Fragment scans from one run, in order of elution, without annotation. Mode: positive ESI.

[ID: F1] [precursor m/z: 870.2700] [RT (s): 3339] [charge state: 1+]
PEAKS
821.1907 : 999,
357.0063 : 397,
835.1411 : 319,
359.0399 : 280,
358.0325 : 235,
820.1864 : 208,
507.0462 : 145,
449.1354 : 116,
356.0650 : 109,
354.9834 : 93,
433.0519 : 90,
447.1671 : 85,
360.0289 : 84,
852.6724 : 74,
375.0968 : 69,
448.1393 : 67,
431.1184 : 66,
283.0888 : 63,
432.0010 : 59,
361.0746 : 57,
183.9649 : 54,
581.1308 : 54,
506.1530 : 52,
505.1912 : 52,
582.1741 : 51,
373.0791 : 49,
810.6617 : 47,
509.0893 : 47

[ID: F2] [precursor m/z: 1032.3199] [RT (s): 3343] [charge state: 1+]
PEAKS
969.2557 : 999,
506.1537 : 498,
357.0834 : 422,
431.2010 : 413,
507.2674 : 348,
432.1201 : 325,
504.3427 : 310,
358.1928 : 287,
283.0492 : 286,
343.1422 : 276,
355.1624 : 257,
449.1438 : 250,
430.4359 : 240,
284.1166 : 224,
434.3231 : 221,
356.0753 : 218,
744.9091 : 214,
433.1359 : 206,
448.2046 : 195,
269.0037 : 184,
372.2063 : 159,
505.2442 : 155,
968.4268 : 151,
373.1548 : 139,
435.0691 : 134,
359.1667 : 130,
375.0506 : 125,
344.0730 : 122

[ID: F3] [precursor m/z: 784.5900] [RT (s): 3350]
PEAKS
724.5841 : 999,
725.5271 : 562,
184.0258 : 320,
600.5616 : 144,
723.6274 : 89,
601.5562 : 84,
599.5553 : 29,
643.5778 : 27,
185.0352 : 16,
766.7214 : 16,
578.6407 : 12,
726.5801 : 11

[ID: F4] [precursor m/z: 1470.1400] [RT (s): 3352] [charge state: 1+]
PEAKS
735.6471 : 999,
734.6479 : 579,
736.6309 : 565,
749.6201 : 139,
750.7053 : 108,
748.6523 : 86,
918.7649 : 75,
1411.2384 : 56,
919.7886 : 52,
917.7452 : 28,
820.7731 : 22,
733.7067 : 13,
1410.3214 : 12

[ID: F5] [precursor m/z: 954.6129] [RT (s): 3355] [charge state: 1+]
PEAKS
936.7465 : 999,
612.5398 : 471,
759.3859 : 467,
894.7471 : 449,
755.6755 : 412,
924.1353 : 402,
346.1409 : 347,
910.8158 : 336,
918.7450 : 313,
427.4140 : 306,
771.9186 : 288,
369.3632 : 273,
613.9641 : 262,
572.4702 : 252,
789.1681 : 250,
710.7480 : 249,
708.4446 : 237,
713.8353 : 225,
609.9487 : 209,
873.8148 : 206,
506.5862 : 203,
207.1762 : 203,
937.8082 : 196,
925.0370 : 192,
900.7848 : 191,
630.7816 : 188,
839.9521 : 188,
349.4167 : 184

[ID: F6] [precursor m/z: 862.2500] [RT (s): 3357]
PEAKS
184.0125 : 999,
445.1291 : 734,
429.1509 : 669,
371.0135 : 662,
355.0118 : 381,
341.0402 : 295,
677.6057 : 211,
844.6564 : 167,
519.2729 : 163,
267.0558 : 139,
655.5210 : 132,
802.4454 : 125,
185.0442 : 100,
803.4352 : 83,
503.1184 : 81,
775.5873 : 81,
843.7549 : 75,
281.0326 : 74,
447.0755 : 72,
223.0186 : 66,
784.8705 : 61,
207.9755 : 59,
654.5017 : 55,
550.3583 : 54,
801.3644 : 54,
507.5666 : 44,
478.4985 : 41,
757.5002 : 41

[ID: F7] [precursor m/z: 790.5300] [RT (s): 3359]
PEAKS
649.5173 : 999,
164.0085 : 533,
184.0735 : 449,
120.9664 : 405,
627.5355 : 238,
341.3056 : 181,
463.2228 : 69,
747.4952 : 49,
185.0773 : 42,
443.2541 : 42,
667.5279 : 39,
145.9980 : 36,
186.0779 : 36,
461.2648 : 34,
95.0858 : 33,
203.1797 : 28,
605.5505 : 21,
119.0858 : 20,
109.1015 : 20,
133.1013 : 17,
91.0545 : 16,
125.0000 : 16,
105.0701 : 14,
123.1171 : 13,
97.1014 : 13,
146.9823 : 13,
395.3166 : 12,
121.1013 : 11

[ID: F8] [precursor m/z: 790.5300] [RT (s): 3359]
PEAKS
649.5919 : 999,
747.5514 : 986,
605.6367 : 205,
667.6097 : 70,
184.0307 : 51,
650.3630 : 41,
748.3066 : 33,
731.5824 : 31,
185.0282 : 15,
627.6401 : 13,
506.3157 : 11

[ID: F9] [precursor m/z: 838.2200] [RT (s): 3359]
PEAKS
184.0265 : 999,
373.0958 : 749,
447.1185 : 674,
431.1139 : 584,
652.6111 : 529,
449.1323 : 436,
357.0708 : 408,
448.1391 : 394,
371.0958 : 384,
372.1084 : 312,
653.6484 : 281,
343.0050 : 268,
430.1298 : 261,
446.1043 : 258,
433.1142 : 248,
432.0992 : 237,
374.0908 : 231,
375.0929 : 220,
355.0466 : 216,
356.0561 : 209,
185.0216 : 205,
445.1096 : 203,
358.0704 : 189,
268.9824 : 172,
429.1269 : 148,
341.0463 : 139,
342.1120 : 125,
283.0148 : 124

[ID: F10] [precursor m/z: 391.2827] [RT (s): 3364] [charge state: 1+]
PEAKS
279.0878 : 999,
148.9353 : 939,
113.0749 : 313,
260.9183 : 248,
166.9667 : 207,
293.2808 : 100,
373.2965 : 57,
292.3293 : 32,
233.1446 : 19,
141.1264 : 17,
289.0878 : 15,
279.8574 : 14,
247.1219 : 12,
374.2010 : 11,
250.9891 : 11

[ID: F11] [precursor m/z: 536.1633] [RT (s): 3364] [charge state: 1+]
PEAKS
299.0625 : 999,
281.0518 : 759,
149.0452 : 559,
415.0376 : 457,
344.9772 : 222,
359.0294 : 161,
167.0557 : 124,
221.0847 : 116,
341.0185 : 108,
223.0640 : 106,
326.9661 : 67,
393.0873 : 48,
239.0955 : 45,
449.1502 : 43,
147.0659 : 38,
225.0431 : 36,
184.0736 : 32,
355.0715 : 25,
95.0860 : 21,
503.1058 : 21,
121.1015 : 17,
109.1015 : 16,
283.0323 : 15,
123.1168 : 14,
297.0817 : 12,
97.1015 : 11,
137.1326 : 11

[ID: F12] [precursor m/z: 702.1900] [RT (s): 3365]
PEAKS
237.0796 : 999,
239.0762 : 338,
238.0802 : 266,
311.0988 : 49,
184.0736 : 42,
313.0958 : 31,
431.0872 : 26,
312.0989 : 19,
561.5240 : 15,
163.0606 : 14,
338.2772 : 13,
429.0894 : 13,
357.0680 : 11

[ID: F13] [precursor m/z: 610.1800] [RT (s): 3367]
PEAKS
283.2639 : 999,
355.0706 : 193,
311.2952 : 153,
255.2322 : 147,
285.0103 : 77,
221.0848 : 67,
149.0452 : 44,
299.0621 : 41,
281.0519 : 33,
239.0952 : 32,
400.9861 : 28,
184.0738 : 26,
418.9967 : 18,
415.0385 : 18,
281.1212 : 15,
266.9997 : 11,
280.1197 : 11,
344.9771 : 11,
282.1249 : 10

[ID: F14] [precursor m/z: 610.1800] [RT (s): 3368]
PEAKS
283.2445 : 999,
355.0618 : 882,
311.2875 : 205,
255.2007 : 141,
281.0427 : 66,
592.4701 : 58,
371.0767 : 55,
593.3685 : 51,
221.1277 : 49,
284.1030 : 42,
577.1390 : 41,
553.3268 : 32,
591.5973 : 31,
356.2536 : 26,
552.3753 : 24,
267.0290 : 21,
551.3044 : 20,
184.0540 : 20,
524.4186 : 19,
565.0232 : 18,
279.3217 : 17,
282.2036 : 15,
337.2238 : 15,
554.3679 : 15,
300.2319 : 15,
338.2455 : 14,
336.2824 : 13,
574.7989 : 12

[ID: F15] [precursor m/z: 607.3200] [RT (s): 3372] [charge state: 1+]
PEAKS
280.1183 : 999,
607.3226 : 948,
279.1149 : 682,
281.1210 : 529,
223.0523 : 240,
224.0552 : 236,
298.1286 : 170,
344.0896 : 140,
297.1245 : 104,
495.1964 : 102,
241.0620 : 93,
336.1808 : 87,
242.0661 : 87,
343.0854 : 83,
345.0915 : 76,
362.0997 : 75,
337.1832 : 70,
299.1314 : 68,
225.0557 : 67,
272.2097 : 58,
271.2072 : 54,
551.2612 : 54,
147.1171 : 50,
361.0962 : 50,
439.1327 : 44,
363.1012 : 42,
419.1656 : 41,
226.0708 : 41

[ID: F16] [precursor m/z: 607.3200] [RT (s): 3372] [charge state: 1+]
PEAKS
551.2990 : 999,
336.1964 : 801,
337.1880 : 553,
335.1840 : 433,
550.3066 : 391,
279.1148 : 389,
280.1093 : 377,
272.1938 : 334,
494.2704 : 251,
495.2089 : 237,
281.1100 : 221,
273.2187 : 214,
271.1981 : 208,
241.0737 : 163,
298.1909 : 162,
297.0926 : 135,
242.0899 : 121,
223.0093 : 97,
243.1306 : 88,
354.2860 : 84,
215.1010 : 74,
299.1949 : 71,
224.0356 : 65,
216.1353 : 64,
438.1500 : 64,
159.1212 : 59,
549.3442 : 58,
493.1544 : 57

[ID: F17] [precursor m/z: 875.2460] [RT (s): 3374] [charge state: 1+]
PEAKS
857.7257 : 999,
292.1346 : 744,
815.5605 : 571,
856.6311 : 538,
690.6637 : 509,
184.0574 : 491,
816.5760 : 415,
814.6271 : 357,
831.8425 : 290,
689.8049 : 210,
578.4935 : 200,
293.2529 : 181,
793.8065 : 171,
654.2523 : 153,
479.5700 : 145,
565.8683 : 144,
697.6595 : 143,
692.6101 : 140,
691.5853 : 116,
744.7144 : 110,
221.0015 : 110,
634.5298 : 109,
829.7905 : 108,
679.2040 : 104,
552.1083 : 101,
796.5425 : 96,
813.3164 : 96,
821.8866 : 94

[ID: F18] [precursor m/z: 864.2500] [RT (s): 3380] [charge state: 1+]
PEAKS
355.1546 : 999,
815.2300 : 625,
782.6860 : 575,
184.0637 : 430,
445.1123 : 385,
373.1795 : 356,
281.0403 : 328,
341.0689 : 315,
431.1476 : 285,
429.0844 : 269,
371.1004 : 231,
814.2540 : 204,
372.1106 : 199,
343.0689 : 193,
447.1095 : 176,
503.2157 : 168,
357.1746 : 161,
845.7058 : 147,
829.3113 : 137,
283.2242 : 129,
356.2496 : 119,
267.0452 : 112,
577.0590 : 108,
783.4972 : 88,
430.1237 : 87,
448.9121 : 80,
678.8049 : 77,
787.4612 : 73

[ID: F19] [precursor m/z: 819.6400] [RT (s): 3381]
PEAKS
761.6560 : 999,
678.6013 : 325,
184.0292 : 182,
742.2211 : 180,
634.6379 : 180,
801.5952 : 173,
760.6498 : 106,
677.7740 : 67,
356.1577 : 53,
445.1284 : 52,
371.2184 : 49,
776.6091 : 49,
281.0944 : 41,
504.2550 : 41,
762.5901 : 40,
446.2341 : 40,
355.1123 : 39,
503.1978 : 38,
633.7595 : 38,
726.1375 : 30,
763.5614 : 29,
185.1389 : 25,
372.2084 : 24,
759.6648 : 24,
802.5969 : 24,
748.6577 : 23,
341.0662 : 23,
520.1698 : 22

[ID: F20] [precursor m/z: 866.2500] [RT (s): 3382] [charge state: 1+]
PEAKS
357.0534 : 999,
817.2909 : 960,
355.1713 : 611,
681.7217 : 555,
831.2513 : 512,
373.1313 : 365,
447.0982 : 330,
816.6044 : 324,
806.5721 : 290,
783.6688 : 284,
371.2343 : 275,
505.1580 : 272,
807.7177 : 253,
848.6433 : 222,
431.1081 : 213,
356.1110 : 205,
847.8279 : 149,
449.1525 : 148,
446.2607 : 146,
267.0067 : 128,
595.3479 : 127,
372.2428 : 112,
609.6844 : 108,
374.1450 : 103,
343.0504 : 103,
821.1218 : 101,
345.0207 : 98,
815.0344 : 98

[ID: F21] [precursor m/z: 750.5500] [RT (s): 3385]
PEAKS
364.2615 : 999,
390.2975 : 916,
387.2739 : 427,
732.5658 : 333,
184.0314 : 292,
361.2983 : 168,
609.5688 : 88,
626.5771 : 77,
185.0056 : 63,
392.2805 : 60,
365.2400 : 46,
707.5138 : 42,
266.2740 : 33,
706.6056 : 30,
625.5492 : 29,
690.5675 : 26,
387.9689 : 21,
185.9904 : 20,
691.5963 : 19,
366.2007 : 16,
359.2537 : 16,
386.4237 : 16,
607.6136 : 13

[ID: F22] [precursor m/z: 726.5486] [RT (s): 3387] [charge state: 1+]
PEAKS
364.2275 : 999,
363.2849 : 354,
708.5613 : 218,
585.5358 : 171,
390.2687 : 126,
365.2068 : 85,
388.2148 : 68,
366.2108 : 40,
337.2619 : 30,
362.3474 : 25,
392.2702 : 20,
266.2504 : 17,
339.2677 : 11

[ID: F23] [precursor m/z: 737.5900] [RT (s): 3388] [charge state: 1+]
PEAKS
184.0068 : 999,
185.0049 : 400,
185.9902 : 324,
187.0108 : 44,
694.5824 : 16,
498.4511 : 13,
499.3996 : 11,
480.1220 : 11,
481.3452 : 11

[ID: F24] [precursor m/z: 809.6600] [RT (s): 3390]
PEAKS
184.0466 : 999,
749.5615 : 396,
750.5754 : 265,
625.5784 : 61,
626.5731 : 51,
751.5942 : 29,
524.3915 : 22,
526.4174 : 12,
627.6387 : 11

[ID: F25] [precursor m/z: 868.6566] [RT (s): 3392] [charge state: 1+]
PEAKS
683.7716 : 999,
810.7506 : 783,
783.6588 : 449,
850.6360 : 424,
809.6572 : 377,
808.6190 : 199,
584.3060 : 138,
832.5154 : 106,
851.2439 : 82,
781.5619 : 79,
184.1405 : 72,
684.4529 : 56,
770.7686 : 55,
357.1334 : 53,
818.4019 : 52,
685.6705 : 50,
852.0326 : 50,
806.7960 : 48,
627.6248 : 46,
506.4199 : 45,
449.2161 : 45,
564.3719 : 42,
478.4232 : 42,
541.5640 : 42,
834.4926 : 42,
297.1421 : 41,
833.5881 : 40,
431.1191 : 39

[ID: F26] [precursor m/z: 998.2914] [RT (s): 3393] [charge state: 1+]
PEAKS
963.1985 : 999,
429.1698 : 491,
503.2242 : 319,
355.1400 : 308,
371.1804 : 221,
980.8956 : 219,
979.9276 : 196,
445.2412 : 181,
370.1578 : 141,
281.2246 : 121,
938.5300 : 118,
267.1584 : 104,
340.9809 : 78,
961.9399 : 70,
670.8141 : 69,
475.4044 : 65,
782.8307 : 64,
712.7303 : 63,
372.1508 : 62,
380.2766 : 61,
790.4429 : 59,
934.5345 : 55,
246.2164 : 55,
939.6682 : 52,
551.2903 : 51,
400.2344 : 51,
740.9724 : 47,
919.2301 : 46

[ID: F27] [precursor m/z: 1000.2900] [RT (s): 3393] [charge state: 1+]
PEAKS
965.2308 : 999,
982.4865 : 191,
505.2109 : 176,
371.0402 : 141,
445.2167 : 123,
963.8857 : 122,
341.0688 : 117,
431.1436 : 98,
429.2280 : 93,
357.2385 : 90,
803.9861 : 70,
955.2180 : 60,
504.0735 : 58,
666.2047 : 56,
343.8753 : 55,
430.2047 : 52,
760.6351 : 50,
326.2076 : 50,
968.5616 : 50,
845.2725 : 44,
503.1338 : 42,
282.1024 : 41,
940.6191 : 40,
355.1906 : 39,
343.1120 : 38,
403.0234 : 34,
415.0497 : 32,
520.1354 : 31

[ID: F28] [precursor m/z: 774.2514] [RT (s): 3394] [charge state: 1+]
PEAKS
184.0735 : 999,
164.0086 : 428,
731.4992 : 374,
120.9664 : 302,
633.5228 : 300,
491.2541 : 196,
279.2686 : 163,
146.9821 : 136,
385.2748 : 120,
649.5158 : 100,
611.5397 : 80,
650.5219 : 70,
145.9981 : 62,
95.0858 : 54,
417.2383 : 47,
185.0772 : 46,
651.5333 : 46,
121.1015 : 45,
386.2440 : 44,
198.0891 : 41,
109.1015 : 38,
135.1171 : 38,
93.0702 : 35,
176.9926 : 35,
390.2773 : 33,
107.0859 : 31,
97.0651 : 30,
91.0546 : 28

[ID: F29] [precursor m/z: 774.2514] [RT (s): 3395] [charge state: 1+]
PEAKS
731.5356 : 999,
649.5370 : 312,
445.0758 : 235,
371.0578 : 222,
390.2267 : 182,
650.5497 : 165,
633.5461 : 148,
355.0190 : 140,
429.0556 : 95,
183.9800 : 93,
651.5366 : 91,
730.7666 : 84,
386.1974 : 82,
519.0648 : 69,
280.9930 : 60,
385.2330 : 57,
756.4714 : 54,
509.2699 : 46,
297.0174 : 44,
340.9694 : 41,
714.4745 : 40,
266.8933 : 28,
491.2606 : 25,
715.4871 : 21,
503.0989 : 20,
632.5800 : 20,
611.5420 : 19,
732.4376 : 18

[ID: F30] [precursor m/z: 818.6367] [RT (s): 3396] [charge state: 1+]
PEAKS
760.6494 : 999,
633.6371 : 918,
677.6302 : 891,
184.0151 : 519,
800.6024 : 284,
775.6345 : 276,
759.6014 : 226,
758.5123 : 141,
676.9828 : 140,
774.6021 : 85,
741.3237 : 66,
695.4080 : 59,
801.4225 : 55,
773.9022 : 49,
761.6279 : 38,
355.0237 : 34,
503.1488 : 31,
506.3580 : 30,
635.7292 : 30,
631.5817 : 28,
678.6519 : 27,
445.0709 : 27,
776.6674 : 27,
429.1578 : 25,
478.4086 : 24,
639.1494 : 23,
783.6663 : 22,
552.3898 : 22

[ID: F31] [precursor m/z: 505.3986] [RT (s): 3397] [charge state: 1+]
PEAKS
487.4485 : 999,
488.8433 : 381,
460.4113 : 370,
447.3388 : 305,
283.0929 : 284,
281.1362 : 198,
446.4913 : 138,
417.1483 : 133,
282.1304 : 132,
445.4412 : 120,
496.2865 : 88,
442.3435 : 80,
223.0548 : 74,
486.5069 : 67,
401.2973 : 65,
251.2239 : 52,
343.1034 : 46,
301.1697 : 44,
249.2130 : 43,
461.5353 : 42,
416.2508 : 42,
341.2032 : 41,
451.9292 : 39,
489.8619 : 38,
183.9815 : 37,
279.3369 : 36,
391.4093 : 33,
333.3476 : 33

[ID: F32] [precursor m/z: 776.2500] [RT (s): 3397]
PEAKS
392.2756 : 999,
732.5139 : 356,
385.2376 : 338,
758.5890 : 198,
390.2654 : 191,
733.5167 : 108,
387.2754 : 90,
183.9994 : 66,
634.5302 : 51,
635.5796 : 51,
652.5526 : 40,
447.0723 : 32,
391.3029 : 30,
386.2280 : 29,
416.2318 : 27,
371.0757 : 27,
757.8840 : 24,
731.5507 : 22,
651.5266 : 22,
373.0854 : 22,
294.3000 : 21,
364.3102 : 19,
510.2615 : 17,
445.1234 : 16,
716.6208 : 15,
388.2128 : 15,
355.0436 : 14,
357.0573 : 14

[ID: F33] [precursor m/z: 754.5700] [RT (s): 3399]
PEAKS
390.3092 : 999,
391.3124 : 734,
389.3057 : 523,
571.4692 : 284,
146.9820 : 283,
365.2646 : 175,
364.2619 : 132,
695.4542 : 132,
264.2690 : 120,
549.4865 : 98,
366.2684 : 93,
267.2884 : 84,
266.2846 : 62,
184.0741 : 55,
574.5598 : 46,
736.5574 : 45,
95.0855 : 37,
93.0703 : 35,
109.1019 : 34,
107.0855 : 29,
105.0703 : 29,
613.5603 : 29,
121.1019 : 28,
119.0860 : 27,
268.2931 : 22,
122.1044 : 21,
135.1173 : 20,
676.3889 : 18

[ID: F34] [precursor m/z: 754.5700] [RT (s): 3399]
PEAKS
365.2558 : 999,
364.2750 : 718,
366.2584 : 456,
390.3054 : 425,
391.3057 : 358,
736.6063 : 309,
389.3074 : 223,
613.5894 : 198,
695.5002 : 147,
266.3340 : 31,
267.2520 : 29,
574.6182 : 26,
571.5156 : 22,
592.6884 : 16,
392.3345 : 15,
737.2629 : 15,
367.0497 : 11,
612.9110 : 11

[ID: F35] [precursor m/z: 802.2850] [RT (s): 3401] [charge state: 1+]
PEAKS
784.6388 : 999,
184.0090 : 978,
390.2893 : 629,
758.5674 : 506,
416.2911 : 462,
742.6215 : 461,
743.6064 : 373,
744.5895 : 276,
413.3201 : 265,
783.6377 : 245,
371.1120 : 242,
660.5358 : 212,
445.0938 : 210,
759.5587 : 198,
418.3633 : 181,
355.0449 : 159,
661.5757 : 147,
414.3452 : 134,
429.0883 : 128,
387.3245 : 111,
619.5901 : 105,
618.6038 : 93,
677.6235 : 92,
678.6443 : 79,
519.3571 : 79,
341.0545 : 76,
385.3161 : 74,
785.4417 : 70

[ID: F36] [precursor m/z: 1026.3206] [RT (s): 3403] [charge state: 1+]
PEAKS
429.0614 : 999,
503.1797 : 840,
355.0837 : 706,
963.2122 : 430,
371.1698 : 384,
445.1459 : 328,
281.0216 : 321,
341.0965 : 275,
1008.8757 : 254,
519.2144 : 188,
1007.9988 : 186,
414.8271 : 108,
962.1840 : 100,
698.7166 : 73,
667.2949 : 68,
983.5809 : 61,
267.0351 : 60,
847.3088 : 58,
251.0477 : 57,
725.2961 : 56,
655.4233 : 55,
623.8074 : 53,
966.0065 : 51,
758.0792 : 48,
808.6516 : 48,
787.2963 : 47,
964.9741 : 47,
740.6427 : 47

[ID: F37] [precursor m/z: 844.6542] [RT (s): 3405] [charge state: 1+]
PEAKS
659.6060 : 999,
826.6514 : 544,
786.6506 : 384,
703.5801 : 354,
785.5377 : 344,
184.0020 : 293,
429.1350 : 99,
503.2078 : 97,
784.7980 : 88,
661.4254 : 84,
746.7167 : 78,
579.0824 : 76,
658.9030 : 73,
808.7343 : 69,
827.5244 : 62,
562.5164 : 59,
800.5415 : 56,
605.3651 : 56,
281.0051 : 55,
762.5381 : 53,
355.1230 : 47,
635.7596 : 47,
563.2376 : 46,
657.6738 : 46,
637.3461 : 44,
774.6906 : 43,
725.5244 : 43,
660.2367 : 40

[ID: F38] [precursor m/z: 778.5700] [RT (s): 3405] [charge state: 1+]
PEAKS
393.3367 : 999,
390.3214 : 854,
392.3386 : 682,
394.3010 : 483,
760.6394 : 471,
386.3284 : 334,
389.3499 : 300,
387.3206 : 222,
385.3185 : 189,
637.6124 : 181,
759.6855 : 72,
391.3586 : 42,
184.0285 : 38,
394.9427 : 35,
734.5712 : 30,
388.2978 : 27,
416.3494 : 23,
295.3229 : 16,
761.7993 : 15,
735.5834 : 14

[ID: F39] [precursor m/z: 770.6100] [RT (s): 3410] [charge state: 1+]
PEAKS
629.5858 : 999,
184.0434 : 207,
628.8138 : 118,
711.5365 : 72,
627.6395 : 45,
630.2946 : 38,
587.5673 : 10,
727.5060 : 10

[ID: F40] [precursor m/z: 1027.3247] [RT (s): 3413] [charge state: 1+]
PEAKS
1010.0614 : 999,
965.3606 : 739,
505.1986 : 646,
429.1708 : 619,
503.1537 : 420,
355.1499 : 383,
969.8358 : 376,
356.1385 : 373,
1010.9993 : 348,
357.0685 : 306,
370.9831 : 258,
430.1816 : 248,
445.1766 : 243,
964.6641 : 234,
504.2231 : 227,
642.6598 : 212,
431.2845 : 200,
281.0448 : 198,
282.0006 : 195,
282.9917 : 189,
519.2926 : 184,
967.8817 : 180,
446.1471 : 179,
833.3495 : 179,
250.9846 : 170,
447.2224 : 169,
984.6396 : 164,
342.9727 : 154

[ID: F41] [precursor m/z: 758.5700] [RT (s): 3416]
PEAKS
184.0243 : 999,
698.5658 : 513,
699.5444 : 390,
294.3284 : 245,
617.6124 : 96,
574.5295 : 56,
697.5568 : 44,
575.5448 : 44,
281.0761 : 36,
503.1382 : 33,
184.8242 : 32,
603.6755 : 26,
660.6307 : 23,
429.1194 : 23,
740.6420 : 22,
573.5600 : 16,
700.3478 : 12,
659.7327 : 12,
496.4448 : 11,
502.5060 : 11,
577.6111 : 11

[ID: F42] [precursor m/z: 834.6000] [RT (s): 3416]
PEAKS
774.5402 : 999,
775.5223 : 764,
183.9737 : 502,
776.5195 : 225,
371.0864 : 141,
650.5449 : 140,
651.6083 : 127,
445.1442 : 113,
355.0073 : 112,
429.1326 : 105,
649.6117 : 105,
773.6567 : 104,
341.0659 : 48,
816.5790 : 47,
711.5863 : 36,
747.5328 : 33,
266.9687 : 30,
281.1031 : 22,
506.3263 : 21,
560.2660 : 19,
357.0849 : 18,
447.0585 : 14,
771.8461 : 13,
446.2746 : 12,
519.2996 : 11,
627.6647 : 11,
693.6899 : 10

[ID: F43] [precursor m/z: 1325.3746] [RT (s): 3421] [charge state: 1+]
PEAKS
371.1324 : 999,
355.0591 : 616,
429.1193 : 478,
445.1084 : 432,
356.0235 : 395,
372.1241 : 285,
281.0732 : 242,
341.0228 : 239,
373.0760 : 236,
503.0051 : 193,
342.0413 : 172,
446.1186 : 172,
431.0877 : 157,
342.9647 : 142,
326.0452 : 134,
446.9391 : 125,
520.1377 : 122,
357.1211 : 101,
324.9750 : 94,
1308.6802 : 94,
430.1815 : 92,
328.7464 : 79,
1120.1554 : 77,
539.6334 : 76,
742.8358 : 75,
326.9434 : 73,
1266.0903 : 72,
1191.8378 : 59

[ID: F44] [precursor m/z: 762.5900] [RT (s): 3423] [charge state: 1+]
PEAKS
184.0115 : 999,
184.9890 : 274,
185.9801 : 107,
762.5907 : 28,
497.4261 : 14

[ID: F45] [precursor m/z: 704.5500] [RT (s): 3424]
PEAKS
365.2712 : 999,
364.2766 : 668,
366.2346 : 553,
686.5703 : 409,
340.3008 : 260,
391.2697 : 200,
341.3063 : 182,
339.2825 : 158,
392.2869 : 141,
390.3029 : 113,
184.0226 : 81,
314.2595 : 34,
563.5936 : 32,
366.9169 : 31,
313.2707 : 24,
315.2328 : 21,
266.2641 : 14,
267.2854 : 14,
687.5480 : 10

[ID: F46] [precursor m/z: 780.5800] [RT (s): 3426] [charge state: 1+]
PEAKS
391.2903 : 999,
390.3137 : 861,
392.2660 : 442,
639.6183 : 276,
762.6285 : 272,
721.5319 : 186,
389.3343 : 158,
393.2577 : 59,
394.3097 : 46,
761.6172 : 44,
183.9946 : 36,
395.3793 : 28,
597.5880 : 25,
720.7211 : 19,
387.3040 : 17,
396.3133 : 14,
638.6692 : 14,
388.2794 : 13,
736.6947 : 11,
612.5742 : 11

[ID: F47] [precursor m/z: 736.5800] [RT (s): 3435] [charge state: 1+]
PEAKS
184.0738 : 999,
185.0774 : 257,
186.0781 : 112,
125.0002 : 35

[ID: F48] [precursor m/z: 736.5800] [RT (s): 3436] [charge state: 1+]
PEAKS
183.9670 : 999,
184.9402 : 275,
185.9696 : 116,
266.1699 : 13,
267.2791 : 13,
497.3518 : 13,
498.4373 : 12

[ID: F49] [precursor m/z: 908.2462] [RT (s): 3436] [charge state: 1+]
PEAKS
305.9813 : 999,
355.0706 : 967,
285.0102 : 496,
359.0298 : 421,
299.0622 : 345,
341.0191 : 312,
281.0519 : 250,
223.0638 : 166,
149.0452 : 162,
104.1072 : 161,
639.4968 : 131,
225.0429 : 128,
763.4909 : 126,
429.0891 : 105,
289.9869 : 96,
184.0736 : 93,
502.3339 : 93,
267.0001 : 72,
623.4933 : 56,
146.9819 : 55,
221.0843 : 48,
506.3599 : 39,
268.9765 : 35,
361.0331 : 31,
257.9585 : 30,
545.9731 : 30,
145.0444 : 29,
167.0556 : 28

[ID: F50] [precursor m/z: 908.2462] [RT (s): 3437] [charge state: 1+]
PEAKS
445.1229 : 999,
371.0990 : 949,
355.0995 : 768,
429.1303 : 669,
281.0569 : 484,
341.0143 : 473,
519.1493 : 277,
267.0017 : 259,
503.1370 : 141,
521.0227 : 106,
297.0719 : 67,
223.0534 : 64,
324.9785 : 62,
250.9755 : 59,
447.1315 : 57,
298.9675 : 55,
890.5809 : 54,
206.9703 : 41,
445.7749 : 40,
415.0498 : 34,
265.0604 : 33,
848.5546 : 30,
248.9833 : 25,
806.6606 : 25,
356.0707 : 24,
889.9058 : 24,
593.2237 : 23,
371.9363 : 21

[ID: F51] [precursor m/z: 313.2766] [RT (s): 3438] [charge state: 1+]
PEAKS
257.2332 : 999,
239.2181 : 830,
295.1980 : 616,
253.2628 : 485,
205.0244 : 353,
271.2522 : 310,
109.0871 : 277,
123.1132 : 198,
267.2437 : 175,
97.0622 : 165,
137.0578 : 148,
281.3072 : 107,
151.1775 : 98,
69.0936 : 86,
221.2635 : 84,
125.1642 : 82,
277.2550 : 82,
296.2484 : 76,
225.2642 : 69,
255.1717 : 67,
149.0973 : 64,
91.1115 : 62,
183.0692 : 60,
181.1791 : 60,
213.0786 : 54,
257.9145 : 52,
185.0576 : 50,
254.1888 : 47

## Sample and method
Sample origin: Mus musculus
Mass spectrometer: LTQ Orbitrap Velos
Method: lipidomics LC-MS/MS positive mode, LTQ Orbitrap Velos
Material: lung
Time: 2 days
Title: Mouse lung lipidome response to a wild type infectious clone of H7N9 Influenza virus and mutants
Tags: omics, lipidomics, H7N9
